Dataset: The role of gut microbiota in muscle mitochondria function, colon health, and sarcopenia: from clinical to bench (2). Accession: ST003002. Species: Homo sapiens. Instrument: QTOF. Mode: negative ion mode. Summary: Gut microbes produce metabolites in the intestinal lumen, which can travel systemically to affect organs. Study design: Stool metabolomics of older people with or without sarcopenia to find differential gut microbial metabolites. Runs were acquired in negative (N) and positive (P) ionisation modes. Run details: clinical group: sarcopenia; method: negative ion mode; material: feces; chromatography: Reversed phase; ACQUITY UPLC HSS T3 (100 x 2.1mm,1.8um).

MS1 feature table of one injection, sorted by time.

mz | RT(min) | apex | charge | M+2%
369.190 | 3.07 | 4.3e2 | - | -
537.245 | 3.07 | 4.1e2 | - | -
980.372 | 3.07 | 3.7e2 | - | -
232.975 | 3.07 | 3.2e2 | - | -
245.034 | 3.08 | 7.4e2 | - | -
363.120 | 3.08 | 3.8e2 | - | -
169.049 | 3.08 | 2.9e2 | - | -
273.124 | 3.09 | 1.1e3 | - | -
590.144 | 3.10 | 5.2e2 | - | -
529.155 | 3.10 | 4.4e2 | - | -
313.878 | 3.11 | 1.1e3 | - | -
121.029 | 3.11 | 6.0e2 | - | -
209.045 | 3.11 | 4.4e2 | - | -
311.881 | 3.12 | 9.2e2 | - | -
109.030 | 3.12 | 5.3e2 | - | -
397.186 | 3.13 | 1.3e3 | - | -
507.220 | 3.13 | 3.2e2 | - | -
255.088 | 3.16 | 7.5e2 | - | -
187.861 | 3.16 | 5.9e2 | - | -
198.906 | 3.16 | 2.5e2 | - | -
411.107 | 3.16 | 1.1e3 | - | -
777.199 | 3.16 | 8.4e2 | 1 | -
564.264 | 3.16 | 8.0e2 | - | -
375.130 | 3.16 | 7.6e2 | - | -
223.844 | 3.16 | 7.3e2 | - | -
433.113 | 3.16 | 6.4e2 | - | -
741.222 | 3.16 | 5.8e2 | - | -
438.125 | 3.17 | 9.0e2 | - | -
804.218 | 3.17 | 6.7e2 | - | -
189.858 | 3.17 | 4.2e2 | - | -
269.914 | 3.17 | 3.2e2 | - | -
217.851 | 3.18 | 4.1e2 | - | -
217.108 | 3.18 | 3.3e2 | - | -
261.134 | 3.19 | 3.4e2 | - | -
220.061 | 3.20 | 1.0e3 | - | -
222.833 | 3.20 | 5.6e2 | - | -
394.113 | 3.21 | 3.8e2 | - | -
184.881 | 3.21 | 3.4e2 | - | -
367.095 | 3.21 | 3.8e2 | - | -
331.118 | 3.22 | 5.3e2 | - | -
499.253 | 3.22 | 4.3e2 | - | -
172.098 | 3.22 | 3.5e2 | - | -
281.105 | 3.23 | 4.4e2 | - | -
166.866 | 3.23 | 3.8e2 | - | -
130.943 | 3.23 | 2.8e2 | - | -
450.005 | 3.24 | 1.0e3 | - | -
428.075 | 3.24 | 4.0e2 | - | -
506.023 | 3.24 | 3.2e2 | - | -
231.069 | 3.25 | 1.0e3 | - | -
370.147 | 3.25 | 6.3e2 | - | -
405.120 | 3.25 | 5.6e2 | - | -
571.348 | 3.25 | 5.6e2 | - | -
343.128 | 3.25 | 5.1e2 | - | -
367.173 | 3.25 | 6.1e2 | - | -
295.129 | 3.25 | 4.0e2 | - | -
407.100 | 3.26 | 4.0e2 | - | -
185.082 | 3.26 | 2.6e2 | - | -
166.833 | 3.26 | 2.5e2 | - | -
443.173 | 3.27 | 5.6e2 | - | -
194.928 | 3.28 | 1.1e3 | - | -
610.231 | 3.28 | 6.2e2 | - | -
203.092 | 3.28 | 3.3e2 | - | -
158.847 | 3.29 | 4.4e2 | - | -
184.883 | 3.29 | 4.4e2 | - | -
201.026 | 3.29 | 4.1e2 | - | -
330.203 | 3.29 | 2.7e2 | - | -
177.845 | 3.30 | 7.6e2 | - | -
203.886 | 3.30 | 5.9e2 | - | -
170.884 | 3.30 | 5.5e2 | - | -
176.837 | 3.30 | 8.7e2 | - | -
122.894 | 3.30 | 7.2e2 | - | -
185.875 | 3.30 | 3.7e2 | - | -
243.897 | 3.31 | 7.0e2 | - | -
165.913 | 3.31 | 6.2e2 | - | -
199.098 | 3.31 | 5.1e2 | - | -
245.895 | 3.31 | 4.2e2 | - | -
450.224 | 3.31 | 3.0e2 | - | -
197.045 | 3.32 | 6.2e2 | - | -
297.098 | 3.32 | 4.8e2 | - | -
168.887 | 3.33 | 6.8e2 | - | -
281.248 | 3.33 | 3.5e2 | - | -
187.098 | 3.33 | 2.9e2 | - | -
131.071 | 3.35 | 1.3e3 | - | -
159.066 | 3.35 | 1.2e3 | - | -
225.077 | 3.35 | 6.0e2 | - | -
215.093 | 3.35 | 4.9e2 | - | -
93.035 | 3.35 | 1.1e3 | - | -
335.925 | 3.35 | 7.4e2 | - | -
106.043 | 3.35 | 6.1e2 | - | -
151.040 | 3.35 | 5.5e2 | - | -
165.020 | 3.35 | 4.2e2 | - | -
185.082 | 3.35 | 3.1e2 | - | -
380.134 | 3.36 | 6.0e2 | - | -
353.115 | 3.36 | 5.7e2 | - | -
233.043 | 3.36 | 4.1e2 | - | -
241.108 | 3.36 | 2.9e2 | - | -
317.139 | 3.37 | 1.4e3 | - | -
143.071 | 3.37 | 1.3e3 | - | -
257.129 | 3.37 | 9.4e2 | - | -
345.108 | 3.37 | 8.2e2 | - | -
